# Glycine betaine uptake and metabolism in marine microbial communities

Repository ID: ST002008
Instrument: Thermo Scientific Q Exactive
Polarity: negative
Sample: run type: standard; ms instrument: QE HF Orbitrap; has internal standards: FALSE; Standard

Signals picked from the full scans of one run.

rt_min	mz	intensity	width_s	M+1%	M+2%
17.19	284.2680	1.5e5	14	-	-
17.22	161.0460	1.4e5	10	-	-
17.24	120.0557	5.2e5	21	-	-
17.24	60.9668	5.0e5	6	-	-
17.24	150.0664	4.6e5	25	-	-
17.24	171.0668	4.5e5	24	-	-
17.24	173.0461	2.2e5	21	-	-
17.24	164.0457	1.5e5	22	-	-
17.27	60.8696	6.6e5	9	-	-
17.27	174.9649	1.4e5	13	-	-
17.28	111.9364	1.6e5	28	-	-
17.28	322.9183	1.2e5	13	-	-
17.28	127.0503	1.1e5	10	-	-
17.30	99.0439	9.6e4	7	-	-
17.30	135.0304	9.3e4	7	-	-
17.32	67.0290	1.8e5	13	-	-
17.32	113.0345	1.6e5	11	-	-
17.33	272.9242	2.2e5	8	-	-
17.33	330.9998	1.2e5	5	-	-
17.35	66.0086	5.2e5	10	-	-
17.36	199.1699	1.4e5	28	-	-
17.38	162.0666	4.0e5	9	-	-
17.38	107.0433	3.8e5	14	-	-
17.38	175.0619	3.1e5	25	-	-
17.38	124.0506	2.7e5	28	-	-
17.38	65.9973	2.5e5	9	-	-
17.38	189.0776	2.3e5	15	-	-
17.38	191.9752	9.0e4	17	-	-
17.39	136.0507	6.3e5	14	-	-
17.39	190.0728	1.6e5	22	-	-
17.39	72.9919	1.2e5	7	-	-
17.39	143.9147	1.0e5	9	-	-
17.39	94.0287	9.9e4	6	-	-
17.42	172.0622	2.3e5	9	-	-
17.42	161.0460	2.2e5	9	-	-
17.42	119.0240	2.2e5	8	-	-
17.42	93.0083	2.0e5	11	-	-
17.42	146.0715	1.7e5	44	-	-
17.42	63.9995	1.5e5	22	-	-
17.42	173.0825	1.4e5	8	-	-
17.42	246.9299	1.3e5	28	-	-
17.44	61.0169	6.8e5	10	-	-
17.44	339.9047	1.5e5	18	-	-
17.44	89.0232	1.0e5	7	-	-
17.46	129.0911	1.9e5	42	-	-
17.47	157.0511	4.0e5	25	-	-
17.47	121.0397	2.4e5	28	-	-
17.47	149.0460	2.2e5	35	-	-
17.47	116.0244	2.1e5	8	-	-
17.47	99.0189	2.1e5	29	-	-
17.47	150.0300	1.2e5	11	-	-
17.47	135.0555	1.2e5	9	-	-
17.49	174.9649	1.7e5	25	-	-
17.49	99.9247	1.2e5	12	-	-
17.50	202.0731	2.2e5	31	-	-
17.50	187.0619	2.1e5	14	-	-
17.50	166.0615	1.8e5	26	-	-
17.50	133.0591	1.6e5	9	-	-
17.52	60.9474	2.2e5	30	-	-
17.52	180.9888	1.4e5	11	-	-
17.52	331.0003	1.0e5	4	-	-
17.55	284.2682	1.1e5	7	-	-
17.58	89.0232	1.0e5	6	-	-
17.58	103.9979	8.9e4	7	-	-
17.61	61.0359	2.9e5	22	-	-
17.61	121.0397	2.1e5	5	-	-
17.61	85.0283	1.6e5	9	-	-
17.61	100.0393	1.2e5	10	-	-
17.61	113.0346	1.2e5	7	-	-
17.61	256.9469	9.1e4	9	-	-
17.64	134.9846	1.2e5	7	-	-
17.66	60.9669	5.4e5	17	-	-
17.66	61.0056	2.3e5	8	-	-
17.66	139.9372	1.7e5	49	-	-
17.66	111.9364	1.3e5	6	-	-
17.67	192.9630	1.2e5	23	-	-
17.69	60.9734	2.3e5	13	-	-
17.69	143.9148	1.4e5	8	-	-
17.72	173.0824	1.2e5	20	-	-
17.74	180.9888	1.4e5	11	-	-
17.74	115.0026	1.1e5	18	-	-
17.75	129.0547	1.9e5	14	-	-
17.75	72.9919	1.4e5	7	-	-
17.77	148.0508	6.8e5	13	-	-
17.77	131.0354	4.7e5	13	-	-
17.77	110.0349	3.6e5	6	-	-
17.77	149.0461	3.4e5	10	-	-
17.77	74.0235	2.6e5	23	-	-
17.77	111.0189	2.0e5	12	-	-
17.77	190.0729	2.0e5	16	-	-
17.77	121.0397	2.0e5	10	-	-
17.77	168.9604	1.6e5	59	-	-
17.77	152.0457	1.5e5	13	-	-
17.77	187.0620	1.4e5	10	-	-
17.77	146.0350	1.4e5	11	-	-
17.80	256.9468	1.4e5	9	-	-
17.80	157.0862	1.3e5	13	-	-
17.80	214.0805	1.1e5	29	-	-
17.81	114.0186	1.5e5	16	-	-
17.83	215.0739	1.3e5	17	-	-
17.83	136.9476	9.6e4	7	-	-
17.84	61.0098	1.8e5	16	-	-
17.84	206.9521	1.5e5	28	-	-
17.84	210.9737	9.9e4	7	-	-
17.86	93.0083	1.8e5	12	-	-
17.86	144.0558	1.7e5	33	-	-
17.86	188.9539	1.5e5	25	-	-
17.88	61.0097	1.5e5	6	-	-
17.89	61.0035	2.6e5	10	-	-
17.91	192.9630	9.9e4	7	-	-
17.92	60.9474	2.4e5	21	-	-
17.92	61.0359	2.0e5	16	-	-
17.92	213.0728	1.5e5	7	-	-
17.92	100.0029	1.3e5	9	-	-
17.98	92.0243	6.7e5	9	-	-
17.98	66.0086	6.0e5	8	-	-
17.98	124.0505	4.2e5	4	-	-
17.98	108.0192	3.6e5	6	-	-
17.98	111.0189	2.0e5	7	-	-
17.98	174.9649	1.5e5	21	-	-
18.00	123.0554	3.9e5	7	-	-
18.00	339.9049	1.3e5	15	-	-
18.02	60.9671	6.1e5	15	-	-
18.02	227.9880	2.1e5	9	-	-
18.02	119.0240	1.5e5	26	-	-
18.02	146.0715	1.3e5	24	-	-
18.03	109.9409	3.5e5	65	-	-
18.03	149.0461	2.3e5	24	-	-
18.03	184.0621	1.2e5	7	-	-
18.05	171.1384	1.5e5	81	-	-
18.06	112.9982	1.4e5	14	-	-
18.09	213.0729	1.7e5	63	-	-
18.11	186.9329	2.6e5	46	-	-
18.11	138.0188	1.4e5	31	-	-
18.11	192.9631	1.3e5	7	-	-
18.11	284.2681	1.2e5	18	-	-
18.12	134.9719	9.1e4	7	-	-
18.14	212.9627	1.3e5	9	-	-
18.14	110.0430	1.2e5	10	-	-
18.17	150.0665	4.3e5	5	-	-
18.17	116.9334	2.3e5	9	-	-
18.17	190.9744	1.6e5	29	-	-
18.17	96.0556	1.1e5	10	-	-
18.17	280.9060	8.9e4	5	-	-
18.19	172.0622	2.2e5	6	-	-
18.19	187.0619	2.0e5	21	-	-
18.19	173.0462	1.7e5	24	-	-
18.19	111.0189	1.6e5	11	-	-
18.19	173.0826	1.5e5	8	-	-
18.19	133.0397	1.4e5	6	-	-
18.19	216.0889	1.4e5	8	-	-
18.20	94.0287	1.4e5	21	-	-
18.20	224.8778	1.1e5	7	-	-
18.20	172.9698	1.1e5	6	-	-
18.22	227.9851	2.0e5	7	-	-
18.22	160.0508	1.9e5	7	-	-
18.22	135.0555	1.3e5	5	-	-
18.23	61.9981	2.0e5	8	-	-
18.23	143.0704	1.4e5	10	-	-
18.25	80.0105	1.7e5	88	-	-
18.25	116.0244	1.5e5	8	-	-
18.25	215.0739	1.1e5	9	-	-
18.27	72.0079	1.4e5	13	-	-
18.28	121.0397	2.4e5	11	-	-
18.28	99.0189	2.1e5	13	-	-
18.28	331.0001	1.7e5	12	-	-
18.28	65.9972	1.6e5	7	-	-
18.28	192.9629	1.5e5	7	-	-
18.30	107.0240	4.2e5	12	-	-
18.30	339.9047	1.9e5	36	-	-
18.30	85.0283	1.2e5	10	-	-
18.30	100.0393	1.1e5	20	-	-
18.33	152.9827	4.9e5	151	-	-
18.33	114.9352	3.7e5	56	-	-
18.34	134.9809	1.8e5	22	-	-
18.34	133.9842	1.3e5	12	-	-
18.36	63.9995	1.8e5	17	-	-
18.37	61.0057	2.1e5	13	-	-
18.37	96.9686	1.7e5	56	-	-
18.37	111.9364	1.5e5	21	-	-
18.42	61.0359	2.1e5	21	-	-
18.42	206.9520	1.3e5	7	-	-
18.42	249.9703	1.1e5	11	-	-
18.45	60.9780	2.4e5	13	-	-
18.45	227.9841	2.1e5	20	-	-
18.48	252.9554	1.3e5	25	-	-
18.50	107.9330	1.6e5	12	-	-
18.51	146.0351	1.6e5	7	-	-
18.51	111.0190	1.5e5	16	-	-
18.51	72.0079	1.4e5	9	-	-
18.51	111.9364	1.1e5	8	-	-
18.51	94.0286	1.1e5	6	-	-
18.53	63.9995	1.6e5	6	-	-
18.55	75.9934	3.8e5	159	-	-
18.55	135.0442	1.1e5	8	-	-
18.61	156.9424	1.7e5	25	-	-
18.61	192.9631	1.3e5	18	-	-
18.62	60.9671	4.9e5	6	-	-
18.62	60.9734	2.1e5	19	-	-
18.62	199.1700	9.5e4	8	-	-
18.62	200.9571	9.4e4	5	-	-
18.64	187.0621	2.7e5	14	-	-
18.64	177.0775	2.4e5	14	-	-
18.64	202.0732	2.2e5	11	-	-
18.64	173.0463	1.9e5	21	-	-
18.64	190.0729	1.8e5	15	-	-
18.64	164.0458	1.5e5	7	-	-
18.64	173.1039	1.2e5	7	-	-
18.64	139.9372	1.2e5	17	-	-
18.64	213.0893	9.9e4	12	-	-
18.65	60.9782	2.3e5	29	-	-
18.67	61.0170	6.2e5	17	-	-
18.67	121.0397	3.1e5	14	-	-
18.67	147.0668	2.7e5	20	-	-
18.67	99.0189	2.6e5	6	-	-
18.67	172.0624	2.5e5	13	-	-
18.67	161.0461	1.9e5	15	-	-
18.67	96.0556	1.7e5	22	-	-
18.67	146.0351	1.6e5	6	-	-
18.67	112.9982	1.6e5	11	-	-
18.67	133.0591	1.3e5	15	-	-
18.67	89.0232	1.1e5	7	-	-
18.69	60.9671	5.4e5	7	-	-
18.69	61.0057	1.5e5	5	-	-
18.69	165.0187	1.4e5	26	-	-
18.70	173.0825	1.4e5	36	-	-
18.72	130.0401	6.2e5	7	-	-
18.72	131.0354	6.0e5	14	-	-
18.72	118.0400	5.7e5	13	-	-
18.72	157.0512	5.4e5	9	-	-
18.72	171.0669	5.1e5	13	-	-
18.72	90.0086	4.3e5	7	-	-
18.72	189.0777	2.8e5	24	-	-
18.72	93.0083	2.7e5	12	-	-
18.72	160.0509	2.1e5	25	-	-
18.72	133.0398	2.0e5	9	-	-
18.72	190.9744	1.6e5	20	-	-
18.72	215.0739	1.5e5	22	-	-
18.72	184.0623	1.4e5	10	-	-
18.72	166.0616	1.4e5	10	-	-
18.72	228.0890	1.4e5	13	-	-
18.72	165.0775	1.2e5	20	-	-
18.72	246.9298	1.2e5	6	-	-
18.72	214.0809	9.5e4	9	-	-
18.73	61.0029	3.8e5	9	-	-
18.73	144.0558	1.8e5	18	-	-
18.73	135.0554	1.6e5	10	-	-
18.73	224.8775	9.8e4	7	-	-
18.75	114.9352	3.0e5	20	-	-
18.75	139.0504	1.3e5	11	-	-
18.75	206.9521	1.0e5	6	-	-
18.78	61.0270	3.9e5	35	-	-
18.78	111.9364	1.3e5	8	-	-
18.79	157.0862	1.4e5	20	-	-
18.79	134.9721	1.4e5	7	-	-
18.79	146.0716	1.3e5	5	-	-
18.79	133.9842	1.3e5	25	-	-
18.81	61.0032	5.8e5	9	-	-
18.86	60.9735	1.7e5	10	-	-
18.86	192.9630	1.4e5	13	-	-
18.87	143.9148	1.2e5	5	-	-
18.89	272.9494	1.1e5	11	-	-
18.90	111.0189	2.0e5	12	-	-
18.90	187.0620	1.9e5	7	-	-
18.90	198.0781	1.7e5	17	-	-
18.90	90.0086	1.6e5	7	-	-
18.90	107.0372	1.5e5	8	-	-
18.90	94.0287	1.4e5	8	-	-
18.90	190.0731	1.2e5	7	-	-
18.90	139.0503	1.1e5	7	-	-
18.92	123.9011	1.8e5	36	-	-
18.92	339.9046	1.5e5	10	-	-
18.93	136.0507	5.6e5	11	-	-
18.93	61.0093	1.6e5	9	-	-
18.95	116.9275	4.7e5	43	-	-
18.97	134.9810	1.5e5	18	-	-
18.98	214.0804	1.3e5	8	-	-
19.00	100.0393	1.5e5	18	-	-
19.01	212.9626	1.3e5	23	-	-
19.01	87.0188	1.3e5	10	-	-
19.03	138.0188	1.6e5	85	-	-
19.04	115.0754	3.5e5	178	-	-
19.04	85.0284	1.8e5	29	-	-
19.04	143.0704	9.4e4	9	-	-
19.06	227.9873	2.2e5	36	-	-
19.06	60.7634	1.6e5	8	-	-
19.07	185.0823	1.3e5	11	-	-
19.09	60.9670	6.0e5	17	-	-
19.09	168.9604	2.0e5	50	-	-
19.12	192.9757	1.8e5	34	-	-
19.12	246.9299	1.2e5	22	-	-
19.14	107.0240	4.6e5	6	-	-
19.14	110.0349	3.9e5	13	-	-
19.14	99.0189	3.8e5	6	-	-
19.14	108.0193	3.8e5	7	-	-
19.14	96.0080	2.1e5	30	-	-
19.14	227.9831	2.1e5	19	-	-
19.14	134.0713	2.0e5	12	-	-
19.14	210.0591	1.9e5	15	-	-
19.14	96.0556	1.6e5	22	-	-
19.14	94.0287	1.3e5	7	-	-
19.14	113.0346	1.2e5	6	-	-
19.15	82.0287	6.3e5	12	-	-
19.15	124.0506	3.1e5	6	-	-
19.15	140.0456	1.9e5	9	-	-
19.15	190.9744	1.5e5	14	-	-
19.15	146.0351	1.3e5	6	-	-
19.15	123.9010	1.2e5	14	-	-
19.17	252.9557	1.5e5	10	-	-
19.17	89.0232	1.4e5	4	-	-
19.18	63.9995	1.4e5	7	-	-
19.18	87.0188	1.4e5	15	-	-
19.20	72.9919	1.2e5	10	-	-
19.21	134.9810	1.3e5	9	-	-
19.23	137.0348	2.4e5	14	-	-
19.23	165.0186	1.5e5	50	-	-
19.25	157.0512	6.6e5	5	-	-
19.25	175.0619	6.1e5	5	-	-
19.25	123.0554	5.6e5	6	-	-
19.25	133.0510	5.0e5	6	-	-
19.25	90.0086	4.6e5	7	-	-
19.25	121.0397	4.3e5	12	-	-
19.25	149.0461	4.3e5	10	-	-
19.25	162.0666	3.9e5	7	-	-
19.25	187.0619	3.7e5	4	-	-
19.25	147.0668	3.7e5	7	-	-
19.25	74.0235	3.4e5	13	-	-
19.25	160.0509	3.3e5	13	-	-
19.25	173.0462	3.2e5	33	-	-
19.25	119.0241	3.2e5	10	-	-
19.25	146.0715	2.8e5	4	-	-
19.25	202.0731	2.8e5	33	-	-
19.25	190.0728	2.5e5	7	-	-
19.25	154.9715	2.5e5	58	-	-
19.25	216.0889	2.5e5	13	-	-
19.25	152.0457	2.5e5	7	-	-
19.25	123.0190	2.4e5	9	-	-
19.25	116.0243	2.2e5	8	-	-
19.25	146.0352	2.1e5	4	-	-
19.25	164.0459	2.1e5	15	-	-
19.25	173.0825	2.1e5	14	-	-
19.25	161.0826	1.8e5	5	-	-
19.25	142.0402	1.8e5	8	-	-
19.25	214.0804	1.8e5	13	-	-
19.25	183.0669	1.6e5	10	-	-
19.25	110.0430	1.5e5	10	-	-
19.25	100.0392	1.3e5	9	-	-
19.25	115.0026	1.0e5	7	-	-
19.26	212.9626	1.4e5	7	-	-
19.28	61.0045	2.9e5	28	-	-
19.28	65.9973	2.1e5	5	-	-
19.28	150.0301	1.4e5	9	-	-
19.28	107.0372	1.4e5	8	-	-
19.29	116.9275	5.1e5	80	-	-
19.29	86.0236	4.2e5	15	-	-
19.29	60.9787	2.7e5	28	-	-
19.29	165.0775	1.3e5	4	-	-
19.31	226.0542	1.7e5	78	-	-
19.31	331.0003	1.7e5	8	-	-
19.31	339.9046	1.4e5	25	-	-
19.31	157.0862	1.1e5	7	-	-
19.31	192.9631	9.9e4	11	-	-
19.34	96.9590	4.2e5	5	-	-
19.35	215.0740	1.1e5	10	-	-
19.43	108.0192	2.0e5	5	-	-
19.43	111.9364	1.7e5	25	-	-
19.43	171.1384	1.5e5	85	-	-
19.45	61.0269	3.2e5	20	-	-
19.46	60.9734	1.7e5	20	-	-
19.46	157.0863	1.7e5	10	-	-
19.46	61.0093	1.5e5	7	-	-
19.46	122.9665	1.2e5	10	-	-
19.49	87.0188	1.4e5	17	-	-
19.51	60.9570	3.4e5	15	-	-
19.51	139.9372	1.2e5	12	-	-
19.51	143.0705	1.2e5	12	-	-
19.51	284.2681	1.1e5	13	-	-
19.53	61.0269	3.7e5	27	-	-
19.53	149.0460	3.1e5	13	-	-
19.53	161.0461	2.5e5	13	-	-
19.53	198.0781	2.2e5	14	-	-
19.53	178.0616	1.5e5	7	-	-
19.54	95.0239	5.5e5	4	-	-
19.54	110.0349	5.0e5	6	-	-
19.54	82.0399	4.7e5	14	-	-
19.54	177.0775	3.0e5	16	-	-
19.54	65.9973	3.0e5	9	-	-
19.54	152.0457	2.7e5	7	-	-
19.54	113.0346	2.5e5	8	-	-
19.54	166.0616	2.4e5	13	-	-
19.54	139.0504	2.0e5	7	-	-
19.54	94.0286	1.8e5	21	-	-
19.54	179.0568	1.5e5	7	-	-
19.54	214.0798	1.1e5	7	-	-
19.54	212.9624	1.0e5	9	-	-
19.56	61.0170	6.8e5	12	-	-
19.56	60.9671	6.2e5	18	-	-
19.56	96.9686	1.6e5	48	-	-
19.56	96.9875	9.6e4	8	-	-
19.57	134.9810	1.2e5	19	-	-
